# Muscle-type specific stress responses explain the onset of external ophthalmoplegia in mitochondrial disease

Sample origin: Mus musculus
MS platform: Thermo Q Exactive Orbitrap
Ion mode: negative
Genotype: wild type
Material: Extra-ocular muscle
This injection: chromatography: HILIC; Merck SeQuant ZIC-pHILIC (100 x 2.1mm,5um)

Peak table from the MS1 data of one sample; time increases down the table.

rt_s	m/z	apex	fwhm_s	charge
562	60.998	1.6e6	5	-
562	298.023	3.6e5	13	-
562	296.025	2.9e5	19	-
562	59.997	2.6e5	77	-
562	217.097	1.8e5	10	-
564	114.056	4.6e6	10	1
564	197.808	7.8e5	6	-
564	195.811	7.3e5	8	-
564	60.010	3.3e5	5	-
564	91.649	1.5e5	20	-
565	151.061	8.3e5	12	-
565	175.072	2.6e5	5	-
565	213.078	1.8e5	9	-
565	132.030	1.4e5	10	-
566	208.986	3.0e5	17	-
567	189.035	3.8e5	15	-
567	252.075	2.8e5	15	-
567	187.109	2.7e5	9	-
569	215.092	2.1e5	15	-
569	72.009	1.5e5	9	-
570	187.038	9.4e5	15	-
570	586.096	4.5e5	10	-
571	352.064	1.5e5	8	-
572	282.084	1.4e6	14	1
572	147.030	1.1e6	9	-
572	94.981	7.4e5	89	-
572	157.123	4.5e5	20	-
572	339.097	2.4e5	12	-
573	228.993	6.5e5	23	-
573	320.058	2.3e5	6	-
574	85.030	3.8e5	29	-
574	269.248	2.6e5	12	-
574	188.093	1.8e5	17	-
576	129.019	2.0e6	44	-
576	216.088	8.9e5	10	-
576	209.030	8.6e5	45	-
576	205.083	4.9e5	12	-
576	180.071	1.6e5	8	-
576	59.025	1.6e5	8	-
577	226.996	1.5e6	24	-
577	165.041	6.0e5	23	-
577	318.061	5.1e5	10	-
577	149.046	4.7e5	17	-
577	253.086	3.6e5	8	-
578	61.006	4.1e6	7	-
578	60.981	2.7e6	8	-
578	190.036	1.8e5	22	-
579	147.030	1.7e6	40	-
579	60.988	1.4e6	14	-
579	256.059	3.4e5	19	-
579	192.023	3.3e5	24	-
579	170.833	2.2e5	12	-
579	141.067	1.6e5	7	-
579	134.865	1.3e5	8	-
580	185.022	3.3e5	21	-
580	216.043	2.6e5	16	-
580	248.054	1.8e5	23	-
580	206.031	1.8e5	20	-
581	61.005	3.0e6	5	-
581	378.096	1.3e6	10	1
581	168.078	3.3e5	12	-
581	226.012	2.8e5	22	-
581	189.040	1.4e5	7	-
583	342.120	9.2e5	13	-
583	377.149	2.9e5	8	-
584	197.808	2.5e6	6	-
584	195.811	1.6e6	7	-
584	61.006	1.5e6	7	-
584	199.805	9.8e5	5	-
584	71.014	3.2e5	36	-
584	362.068	2.7e5	10	-
585	88.041	4.0e5	21	-
585	244.023	1.8e5	12	-
585	87.045	1.4e5	6	-
585	96.995	1.1e5	9	-
586	326.092	9.2e5	13	-
586	241.094	2.5e5	13	-
586	131.046	1.8e5	15	-
586	375.170	1.2e5	7	-
586	130.051	1.1e5	10	-
587	222.098	2.4e6	13	1
587	209.067	2.8e5	12	-
587	393.157	1.8e5	10	-
587	217.108	1.6e5	19	-
587	91.649	1.1e5	30	-
588	101.025	1.6e6	17	-
588	60.988	1.2e6	16	-
588	158.119	2.9e5	10	-
588	190.072	2.4e5	16	-
588	252.066	2.2e5	22	-
588	160.098	2.1e5	12	-
588	199.170	1.4e5	7	-
590	135.030	4.4e6	7	-
590	146.082	2.9e6	14	1
590	290.088	1.3e6	10	1
590	220.119	4.3e5	15	-
590	234.048	3.3e5	10	-
590	295.105	2.7e5	9	-
590	245.114	2.6e5	16	-
590	335.099	2.4e5	8	-
